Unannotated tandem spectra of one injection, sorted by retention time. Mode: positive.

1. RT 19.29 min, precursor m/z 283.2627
55.055: 42, 57.071: 50, 67.055: 28, 69.071: 57, 71.050: 20, 71.086: 45, 81.070: 37, 83.050: 63, 83.086: 32, 85.029: 41, 85.102: 24, 89.060: 11, 93.070: 12, 95.086: 64, 97.065: 17, 97.101: 21, 101.060: 100, 107.085: 10, 109.101: 29, 123.117: 16, 135.117: 16, 283.262: 42

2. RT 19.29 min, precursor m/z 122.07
81.045: 5, 82.053: 100, 122.071: 12

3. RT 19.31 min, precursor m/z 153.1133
68.050: 22, 69.045: 16, 70.066: 55, 71.061: 15, 72.081: 17, 83.061: 18, 85.076: 20, 88.005: 13, 89.060: 13, 95.061: 31, 97.010: 14, 97.076: 16, 109.076: 32, 110.071: 65, 111.080: 29, 111.092: 66, 112.051: 36, 112.087: 100, 124.087: 17, 136.087: 34, 151.097: 24, 153.113: 76

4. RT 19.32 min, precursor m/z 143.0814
56.050: 8, 58.066: 6, 59.061: 45, 60.045: 17, 70.066: 5, 83.061: 6, 84.045: 14, 84.081: 7, 85.040: 43, 85.076: 5, 97.076: 7, 98.072: 4, 99.092: 6, 100.051: 8, 100.076: 16, 100.087: 12, 101.071: 100, 102.067: 6, 102.075: 4, 121.966: 19, 125.107: 5, 143.081: 6

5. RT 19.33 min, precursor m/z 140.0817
56.050: 20, 57.045: 8, 58.029: 48, 58.066: 11, 59.061: 15, 70.066: 15, 81.045: 9, 82.065: 11, 83.061: 12, 95.061: 21, 97.076: 31, 98.048: 22, 98.072: 100, 98.097: 9, 99.056: 41, 99.092: 18, 100.076: 64, 121.076: 8, 122.071: 43, 123.091: 10, 138.102: 34, 140.081: 55

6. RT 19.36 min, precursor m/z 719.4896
57.071: 2, 83.086: 2, 92.039: 7, 109.101: 2, 125.896: 2, 266.737: 2, 291.000: 2, 311.749: 2, 333.775: 2, 500.051: 2, 578.517: 3, 677.442: 4, 719.490: 100

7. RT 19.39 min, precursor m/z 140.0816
56.050: 6, 58.029: 9, 58.066: 6, 59.061: 28, 60.045: 10, 70.066: 4, 83.061: 5, 84.045: 13, 84.081: 5, 85.040: 14, 95.061: 4, 97.076: 7, 98.072: 19, 99.056: 9, 99.092: 6, 100.051: 8, 100.076: 23, 100.087: 10, 101.071: 100, 122.071: 5, 125.107: 3, 140.081: 8

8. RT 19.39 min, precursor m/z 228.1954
55.055: 21, 57.071: 12, 67.055: 28, 69.070: 25, 71.086: 10, 81.070: 51, 83.086: 45, 93.070: 14, 95.086: 100, 96.089: 10, 97.101: 27, 107.086: 12, 109.101: 55, 110.071: 10, 119.085: 11, 123.117: 10, 133.101: 14, 148.086: 15, 175.148: 41, 188.092: 11, 193.158: 17, 208.188: 13

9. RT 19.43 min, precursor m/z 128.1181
56.050: 4, 58.066: 7, 59.061: 41, 60.045: 12, 68.050: 14, 70.066: 76, 82.066: 5, 83.061: 14, 84.056: 5, 84.081: 11, 85.040: 31, 85.076: 64, 86.060: 6, 87.056: 22, 87.092: 6, 88.076: 5, 109.076: 10, 111.092: 100, 112.095: 6, 126.066: 15, 126.102: 16, 128.118: 17

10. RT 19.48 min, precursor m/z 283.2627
55.055: 30, 57.071: 43, 67.055: 22, 69.070: 40, 71.086: 36, 81.070: 35, 83.049: 42, 83.086: 32, 85.029: 100, 85.102: 20, 89.060: 13, 95.086: 55, 97.065: 14, 97.101: 23, 101.060: 73, 107.085: 12, 109.101: 24, 121.101: 18, 123.117: 14, 135.116: 15, 281.247: 13, 283.262: 33

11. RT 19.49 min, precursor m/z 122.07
82.053: 100, 122.071: 9

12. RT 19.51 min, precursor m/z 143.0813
56.050: 8, 58.066: 7, 59.061: 50, 60.045: 18, 70.066: 5, 83.061: 6, 84.045: 14, 84.081: 6, 85.040: 47, 97.076: 7, 98.072: 5, 99.055: 5, 99.092: 5, 100.051: 7, 100.076: 17, 100.087: 10, 101.071: 100, 102.067: 5, 102.074: 4, 121.966: 23, 125.107: 6, 143.081: 6

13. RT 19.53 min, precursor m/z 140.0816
56.050: 23, 58.029: 41, 58.066: 12, 59.061: 11, 70.066: 15, 81.045: 9, 82.066: 11, 83.061: 9, 95.061: 24, 96.056: 8, 97.076: 32, 98.048: 16, 98.072: 100, 98.097: 9, 99.056: 40, 99.092: 18, 100.076: 69, 121.076: 9, 122.071: 41, 123.092: 12, 138.102: 36, 140.082: 53

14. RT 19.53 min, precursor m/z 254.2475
55.055: 31, 57.071: 50, 69.070: 88, 71.086: 32, 81.070: 47, 83.086: 100, 89.060: 39, 95.086: 48, 97.065: 25, 97.101: 73, 100.076: 24, 107.086: 21, 111.117: 25, 114.091: 28, 121.101: 37, 123.117: 28, 135.116: 43, 149.132: 27, 168.077: 21, 219.210: 34, 237.221: 21, 254.247: 55

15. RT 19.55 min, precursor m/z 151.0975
67.030: 65, 68.050: 37, 69.045: 32, 70.066: 23, 83.061: 25, 87.004: 19, 88.005: 18, 89.060: 37, 95.061: 14, 97.010: 18, 108.069: 18, 109.076: 62, 110.071: 100, 110.083: 17, 111.079: 74, 111.091: 28, 112.088: 18, 122.071: 20, 124.087: 33, 134.071: 19, 149.082: 30, 151.097: 89

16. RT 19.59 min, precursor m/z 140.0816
56.050: 14, 58.029: 16, 58.066: 11, 59.061: 46, 60.045: 15, 70.066: 9, 83.061: 10, 84.045: 15, 84.081: 10, 85.040: 18, 95.061: 7, 97.076: 15, 98.072: 38, 99.056: 16, 99.092: 14, 100.051: 12, 100.076: 45, 100.087: 18, 101.071: 100, 122.071: 11, 125.107: 9, 140.082: 16

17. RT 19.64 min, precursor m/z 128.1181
58.066: 8, 59.061: 35, 60.045: 11, 68.050: 12, 70.066: 70, 72.082: 4, 82.066: 4, 83.061: 13, 84.056: 5, 84.081: 12, 85.040: 24, 85.076: 59, 86.060: 5, 86.097: 4, 87.056: 16, 87.092: 6, 109.076: 10, 111.092: 100, 112.095: 7, 126.066: 10, 126.102: 16, 128.118: 16

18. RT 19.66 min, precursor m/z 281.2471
55.055: 34, 57.071: 36, 59.050: 8, 67.055: 15, 69.070: 36, 71.050: 10, 71.086: 31, 81.070: 33, 83.050: 34, 83.086: 26, 85.029: 100, 85.102: 15, 86.032: 9, 89.060: 9, 95.086: 45, 97.065: 11, 97.101: 16, 101.060: 70, 109.101: 24, 121.101: 8, 123.117: 9, 135.116: 9

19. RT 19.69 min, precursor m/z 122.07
81.045: 4, 82.053: 100, 122.071: 11

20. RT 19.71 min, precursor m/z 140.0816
56.050: 25, 57.046: 8, 58.029: 45, 58.066: 11, 59.061: 11, 68.050: 8, 70.066: 13, 71.061: 8, 81.045: 9, 82.066: 11, 95.061: 20, 96.081: 8, 97.076: 29, 98.048: 18, 98.072: 100, 99.056: 40, 99.092: 16, 100.076: 85, 122.071: 40, 123.092: 10, 138.102: 34, 140.082: 58

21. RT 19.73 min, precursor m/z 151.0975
67.030: 62, 68.050: 33, 69.045: 32, 70.066: 24, 82.066: 15, 83.061: 22, 88.004: 16, 89.060: 46, 97.010: 18, 97.077: 15, 108.068: 18, 109.076: 58, 110.071: 100, 110.083: 16, 111.079: 76, 111.091: 25, 112.087: 21, 122.071: 13, 124.087: 34, 134.071: 22, 149.081: 34, 151.097: 89

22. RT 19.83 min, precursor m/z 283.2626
55.055: 37, 57.071: 49, 59.050: 8, 67.055: 20, 69.070: 36, 71.086: 33, 81.070: 36, 83.050: 53, 83.086: 24, 85.102: 17, 89.060: 10, 95.086: 67, 96.089: 7, 97.065: 11, 97.101: 15, 101.060: 100, 102.063: 7, 109.101: 28, 111.117: 8, 123.117: 13, 137.132: 7, 283.261: 30

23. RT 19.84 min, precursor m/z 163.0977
54.035: 34, 60.045: 14, 81.045: 50, 82.053: 100, 83.024: 16, 83.061: 20, 95.061: 9, 97.076: 6, 105.070: 33, 107.061: 5, 120.056: 7, 120.081: 48, 121.064: 6, 121.084: 4, 122.071: 51, 123.079: 73, 124.051: 7, 124.088: 22, 136.087: 9, 140.081: 10, 148.087: 16, 163.097: 59

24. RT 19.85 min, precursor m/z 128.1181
56.050: 5, 58.066: 9, 59.061: 39, 60.045: 10, 68.050: 13, 70.066: 82, 82.066: 5, 83.061: 13, 84.056: 5, 84.081: 10, 85.040: 21, 85.076: 67, 86.060: 6, 87.056: 14, 87.092: 4, 88.076: 5, 109.076: 10, 111.092: 100, 112.095: 7, 126.066: 9, 126.102: 20, 128.118: 17

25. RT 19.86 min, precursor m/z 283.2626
55.055: 38, 57.071: 47, 59.050: 10, 67.055: 24, 69.070: 41, 71.050: 13, 71.086: 38, 81.070: 45, 83.049: 51, 83.086: 28, 85.101: 14, 89.060: 3, 95.086: 70, 97.065: 4, 97.101: 15, 101.060: 100, 102.063: 5, 109.101: 39, 111.117: 3, 123.117: 12, 135.116: 4, 283.262: 31

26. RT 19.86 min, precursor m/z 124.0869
50.033: 1, 56.050: 1, 58.066: 1, 59.061: 1, 67.051: 1, 68.050: 1, 70.066: 1, 81.045: 1, 83.061: 11, 84.045: 1, 84.056: 1, 84.081: 1, 85.076: 4, 97.077: 1, 107.061: 1, 109.076: 3, 124.087: 100

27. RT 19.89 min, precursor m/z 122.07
81.045: 4, 82.053: 100, 122.071: 11

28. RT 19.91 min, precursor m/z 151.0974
67.030: 72, 68.050: 37, 69.045: 30, 70.066: 19, 83.061: 23, 87.004: 17, 88.005: 18, 89.060: 40, 95.061: 17, 97.010: 19, 108.068: 21, 109.076: 59, 110.071: 100, 110.083: 19, 111.079: 65, 111.092: 23, 112.087: 17, 122.071: 18, 124.087: 30, 134.071: 17, 149.082: 32, 151.097: 69

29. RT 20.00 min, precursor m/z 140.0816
56.050: 13, 58.029: 13, 58.066: 10, 59.061: 46, 60.045: 15, 70.066: 8, 83.061: 8, 84.045: 14, 84.081: 10, 85.040: 19, 95.061: 9, 97.076: 14, 98.072: 31, 99.056: 17, 99.092: 13, 100.051: 12, 100.076: 33, 100.087: 17, 101.071: 100, 122.071: 10, 125.107: 8, 140.082: 13

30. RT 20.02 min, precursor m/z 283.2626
55.055: 32, 57.071: 36, 59.050: 9, 67.055: 13, 69.070: 27, 71.050: 7, 71.086: 31, 81.070: 27, 83.050: 52, 83.086: 23, 85.102: 16, 95.086: 41, 97.065: 7, 97.102: 12, 101.060: 100, 102.063: 5, 109.101: 21, 111.117: 5, 123.117: 8, 135.116: 6, 242.247: 12, 283.262: 37

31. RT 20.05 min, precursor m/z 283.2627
55.055: 37, 57.071: 39, 59.050: 10, 67.055: 11, 69.071: 31, 71.050: 9, 71.086: 33, 81.070: 23, 83.050: 52, 83.086: 19, 85.102: 17, 89.060: 5, 95.086: 44, 97.065: 5, 97.101: 12, 101.060: 100, 107.085: 8, 109.101: 16, 111.117: 5, 123.116: 4, 242.247: 15, 283.262: 31

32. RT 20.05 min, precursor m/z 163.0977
54.035: 35, 60.045: 12, 81.045: 48, 82.053: 100, 83.024: 12, 83.061: 17, 95.061: 7, 97.076: 5, 105.070: 29, 107.060: 5, 120.056: 8, 120.081: 39, 121.064: 8, 121.076: 4, 122.071: 47, 123.079: 72, 124.050: 5, 124.087: 18, 136.087: 7, 140.082: 7, 148.087: 9, 163.097: 51

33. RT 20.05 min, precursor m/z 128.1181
58.066: 6, 59.061: 36, 60.045: 12, 68.050: 10, 70.066: 71, 82.066: 5, 83.061: 13, 84.056: 5, 84.081: 10, 85.040: 25, 85.076: 58, 86.060: 4, 86.097: 4, 87.056: 15, 87.092: 6, 88.076: 4, 109.076: 10, 111.092: 100, 112.095: 8, 126.066: 10, 126.102: 18, 128.118: 14

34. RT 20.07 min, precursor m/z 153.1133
59.061: 10, 68.050: 19, 69.045: 19, 70.066: 47, 71.061: 15, 72.045: 16, 72.081: 12, 83.061: 18, 85.076: 19, 95.061: 30, 97.076: 13, 109.076: 29, 110.071: 61, 111.080: 27, 111.092: 60, 112.051: 40, 112.087: 100, 113.071: 11, 124.087: 15, 136.087: 32, 151.097: 21, 153.113: 72

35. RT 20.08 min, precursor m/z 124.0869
56.050: 1, 59.061: 2, 68.050: 2, 70.066: 1, 81.045: 1, 82.066: 1, 83.061: 11, 84.045: 1, 84.056: 1, 84.081: 1, 85.076: 4, 107.061: 1, 109.076: 3, 115.873: 1, 124.087: 100

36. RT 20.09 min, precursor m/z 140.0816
56.050: 22, 57.045: 8, 58.029: 48, 58.066: 10, 59.061: 13, 70.066: 12, 82.066: 13, 83.061: 10, 95.061: 21, 96.056: 8, 97.076: 32, 98.048: 18, 98.072: 100, 98.097: 8, 99.056: 42, 99.092: 15, 100.076: 58, 111.092: 9, 122.071: 36, 123.091: 8, 138.102: 33, 140.081: 53

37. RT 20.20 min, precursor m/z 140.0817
56.050: 16, 58.029: 16, 58.066: 12, 59.061: 50, 60.045: 15, 70.066: 8, 83.061: 11, 84.045: 15, 84.081: 11, 85.040: 21, 95.061: 8, 97.076: 16, 98.072: 35, 99.056: 16, 99.092: 14, 100.051: 11, 100.076: 42, 100.087: 16, 101.071: 100, 122.071: 11, 125.107: 8, 140.082: 14

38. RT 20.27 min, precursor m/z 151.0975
59.061: 8, 68.050: 19, 69.045: 19, 70.066: 53, 71.061: 14, 72.045: 15, 72.081: 15, 83.061: 20, 85.076: 17, 89.060: 10, 95.061: 30, 97.076: 15, 109.076: 27, 110.071: 69, 111.080: 25, 111.092: 57, 112.051: 36, 112.087: 100, 113.071: 9, 124.087: 14, 136.087: 29, 151.097: 22

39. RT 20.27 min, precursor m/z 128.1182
58.066: 7, 59.061: 36, 60.045: 10, 68.050: 14, 70.066: 74, 82.066: 4, 83.061: 12, 84.056: 5, 84.081: 10, 85.040: 21, 85.076: 64, 86.060: 6, 86.097: 5, 87.056: 14, 87.092: 6, 88.076: 4, 109.076: 11, 111.092: 100, 112.095: 7, 126.066: 8, 126.102: 17, 128.118: 17

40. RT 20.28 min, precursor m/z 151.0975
67.030: 79, 68.050: 34, 69.045: 33, 70.066: 23, 82.066: 13, 83.061: 22, 88.005: 20, 89.060: 46, 95.061: 13, 97.010: 22, 108.069: 19, 109.076: 59, 110.071: 100, 110.083: 15, 111.079: 72, 111.091: 26, 112.087: 19, 122.071: 21, 124.087: 32, 134.071: 17, 149.082: 34, 151.097: 81

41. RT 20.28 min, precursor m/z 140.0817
56.050: 24, 57.045: 9, 58.029: 49, 58.066: 12, 59.061: 10, 70.066: 12, 81.045: 9, 82.066: 11, 83.061: 10, 95.061: 18, 96.081: 8, 97.076: 29, 98.048: 22, 98.072: 100, 98.097: 8, 99.056: 46, 99.092: 14, 100.076: 58, 122.071: 44, 123.091: 10, 138.102: 34, 140.082: 54

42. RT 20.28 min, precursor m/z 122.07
81.045: 4, 82.053: 100, 122.071: 12

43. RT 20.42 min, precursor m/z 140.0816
56.050: 15, 58.029: 16, 58.066: 13, 59.061: 53, 60.045: 16, 70.066: 9, 83.061: 10, 84.045: 16, 84.081: 10, 85.040: 21, 95.061: 9, 97.076: 14, 98.072: 34, 99.056: 16, 99.092: 13, 100.051: 11, 100.076: 41, 100.087: 19, 101.071: 100, 122.071: 12, 125.107: 8, 140.081: 16

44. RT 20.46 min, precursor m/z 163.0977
54.035: 36, 60.045: 12, 81.045: 47, 82.053: 100, 83.024: 15, 83.056: 4, 83.061: 16, 95.061: 8, 97.076: 4, 105.070: 27, 120.056: 7, 120.081: 43, 121.063: 6, 121.084: 5, 122.071: 42, 123.079: 63, 124.050: 4, 124.088: 18, 136.086: 7, 140.081: 6, 148.086: 12, 163.097: 49

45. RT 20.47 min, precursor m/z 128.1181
56.050: 4, 58.066: 6, 59.061: 40, 60.045: 11, 68.050: 11, 70.066: 78, 82.066: 4, 83.061: 14, 84.056: 5, 84.081: 9, 85.040: 21, 85.076: 68, 86.060: 5, 86.080: 4, 87.056: 13, 87.092: 5, 109.076: 10, 111.092: 100, 112.095: 6, 126.066: 10, 126.102: 17, 128.118: 17

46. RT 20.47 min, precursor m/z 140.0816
56.050: 21, 57.045: 8, 58.029: 40, 58.066: 10, 59.061: 10, 70.066: 15, 71.061: 8, 81.045: 9, 82.065: 10, 83.061: 11, 95.061: 20, 96.081: 7, 97.076: 29, 98.048: 19, 98.072: 100, 99.056: 40, 99.092: 15, 100.076: 43, 122.071: 39, 123.092: 11, 138.102: 35, 140.082: 47

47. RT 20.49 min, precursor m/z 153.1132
58.066: 9, 68.050: 16, 69.045: 17, 70.066: 48, 71.061: 15, 72.045: 19, 72.081: 14, 83.061: 21, 85.076: 18, 95.061: 32, 97.076: 11, 109.076: 31, 110.071: 64, 111.056: 10, 111.080: 26, 111.092: 61, 112.051: 37, 112.087: 100, 124.087: 16, 136.087: 34, 151.097: 21, 153.113: 67

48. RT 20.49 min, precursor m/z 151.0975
67.030: 73, 68.050: 42, 69.045: 35, 70.066: 26, 81.045: 14, 83.061: 28, 88.005: 23, 89.060: 41, 97.010: 20, 97.076: 14, 108.068: 20, 109.076: 59, 110.071: 100, 110.083: 16, 111.079: 73, 111.091: 24, 112.088: 20, 122.071: 18, 124.087: 38, 134.071: 18, 149.082: 33, 151.097: 83

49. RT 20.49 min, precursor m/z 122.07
81.045: 3, 82.053: 100, 122.071: 11

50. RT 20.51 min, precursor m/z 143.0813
56.050: 12, 58.066: 10, 59.061: 70, 60.045: 21, 70.066: 6, 83.061: 9, 84.045: 18, 84.081: 10, 85.040: 62, 85.076: 6, 97.076: 10, 98.072: 6, 99.056: 5, 99.092: 8, 100.051: 11, 100.076: 21, 100.087: 17, 101.071: 100, 102.067: 6, 121.966: 38, 125.107: 7, 143.081: 6

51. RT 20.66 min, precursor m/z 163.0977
54.035: 34, 60.045: 12, 81.045: 43, 82.053: 100, 83.024: 16, 83.061: 26, 95.061: 7, 105.070: 28, 107.060: 6, 120.056: 8, 120.081: 49, 121.064: 6, 121.077: 5, 121.084: 5, 122.071: 47, 123.079: 75, 124.051: 6, 124.087: 25, 136.087: 9, 140.081: 7, 148.086: 16, 163.097: 56

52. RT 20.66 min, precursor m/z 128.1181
58.066: 7, 59.061: 38, 60.045: 12, 68.050: 11, 70.066: 72, 82.065: 4, 83.061: 11, 84.056: 4, 84.081: 11, 85.040: 22, 85.076: 62, 86.060: 4, 86.097: 4, 87.056: 11, 87.092: 5, 88.076: 4, 109.076: 10, 111.092: 100, 112.095: 6, 126.066: 8, 126.102: 17, 128.118: 17

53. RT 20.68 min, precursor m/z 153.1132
59.061: 11, 68.050: 19, 69.045: 16, 70.066: 51, 71.061: 15, 72.045: 14, 72.081: 12, 83.061: 19, 85.076: 21, 95.061: 29, 97.010: 9, 97.076: 16, 109.076: 30, 110.071: 64, 111.080: 29, 111.092: 64, 112.051: 38, 112.087: 100, 124.087: 17, 136.087: 29, 151.097: 19, 153.113: 69

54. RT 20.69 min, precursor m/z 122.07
81.045: 3, 82.053: 100, 122.071: 8

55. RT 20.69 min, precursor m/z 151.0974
67.030: 71, 68.050: 35, 69.045: 30, 70.066: 21, 83.061: 22, 87.004: 19, 88.005: 19, 89.060: 36, 95.061: 13, 97.010: 25, 108.068: 18, 109.076: 62, 110.071: 100, 110.083: 18, 111.079: 66, 111.091: 27, 112.087: 19, 122.071: 14, 124.087: 36, 134.071: 20, 149.082: 32, 151.097: 81

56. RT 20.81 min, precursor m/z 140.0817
56.050: 15, 58.029: 16, 58.066: 15, 59.061: 58, 60.045: 15, 70.066: 8, 83.061: 9, 84.045: 15, 84.081: 9, 85.040: 29, 95.061: 7, 97.076: 13, 98.072: 32, 99.056: 17, 99.092: 14, 100.051: 10, 100.076: 30, 100.087: 17, 101.071: 100, 122.071: 11, 125.107: 8, 140.082: 16

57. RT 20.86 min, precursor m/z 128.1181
56.050: 5, 58.066: 8, 59.061: 49, 60.045: 13, 68.050: 12, 70.066: 74, 72.081: 4, 83.061: 13, 84.056: 4, 84.081: 13, 85.040: 37, 85.076: 64, 86.060: 5, 87.056: 14, 87.092: 6, 88.076: 4, 109.076: 9, 111.092: 100, 112.095: 7, 126.066: 9, 126.102: 18, 128.118: 17

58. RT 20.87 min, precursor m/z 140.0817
56.050: 24, 57.045: 10, 58.029: 53, 58.066: 14, 59.061: 15, 70.066: 12, 71.061: 8, 72.045: 9, 82.066: 11, 83.061: 11, 95.061: 23, 97.076: 27, 98.048: 24, 98.072: 100, 99.056: 46, 99.092: 19, 100.076: 49, 121.076: 8, 122.071: 44, 123.091: 8, 138.102: 47, 140.081: 61

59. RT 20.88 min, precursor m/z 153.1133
68.050: 18, 69.045: 19, 70.066: 48, 71.061: 16, 72.045: 15, 72.081: 14, 83.061: 19, 85.076: 16, 95.061: 33, 97.076: 14, 109.076: 37, 110.071: 68, 111.055: 10, 111.067: 12, 111.080: 25, 111.092: 61, 112.051: 37, 112.087: 100, 124.087: 14, 136.087: 32, 151.097: 21, 153.113: 71

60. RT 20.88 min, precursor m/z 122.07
81.045: 5, 82.053: 100, 83.061: 3, 122.071: 12

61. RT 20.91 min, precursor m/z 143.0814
56.050: 11, 58.066: 12, 59.061: 100, 60.045: 22, 83.061: 7, 84.045: 17, 84.081: 8, 85.040: 86, 85.076: 7, 86.061: 6, 97.076: 9, 98.072: 5, 99.056: 5, 99.092: 7, 100.051: 8, 100.076: 19, 100.087: 13, 101.071: 97, 102.067: 6, 121.966: 44, 125.107: 5, 143.081: 7

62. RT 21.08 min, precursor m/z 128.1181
58.066: 6, 59.061: 50, 60.045: 9, 68.050: 11, 70.066: 76, 71.061: 4, 71.069: 4, 83.061: 12, 84.081: 17, 85.040: 51, 85.076: 63, 86.060: 4, 86.097: 5, 87.056: 16, 87.092: 6, 109.076: 8, 111.092: 100, 112.095: 6, 126.066: 10, 126.077: 4, 126.102: 16, 128.118: 16

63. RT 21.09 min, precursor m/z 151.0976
67.030: 43, 68.050: 23, 69.045: 28, 70.066: 18, 83.061: 21, 89.060: 19, 93.045: 44, 95.061: 13, 97.010: 13, 109.076: 60, 110.071: 100, 110.083: 22, 111.055: 15, 111.067: 17, 111.079: 44, 111.092: 21, 122.071: 13, 124.087: 29, 133.076: 14, 134.071: 97, 149.082: 36, 151.098: 81

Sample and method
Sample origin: Streptomyces griseoflavus
Acquired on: Q Exactive
Preparation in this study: LC-purified hormaomycin analysed on a Q Exactive mass spectrometer.
Material: hormaomycin (LC purified)
Strain: W384
Run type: standard
Method: Q Exactive
Title: hormaomycin (Streptomyces griseoflavus W384)
Accession: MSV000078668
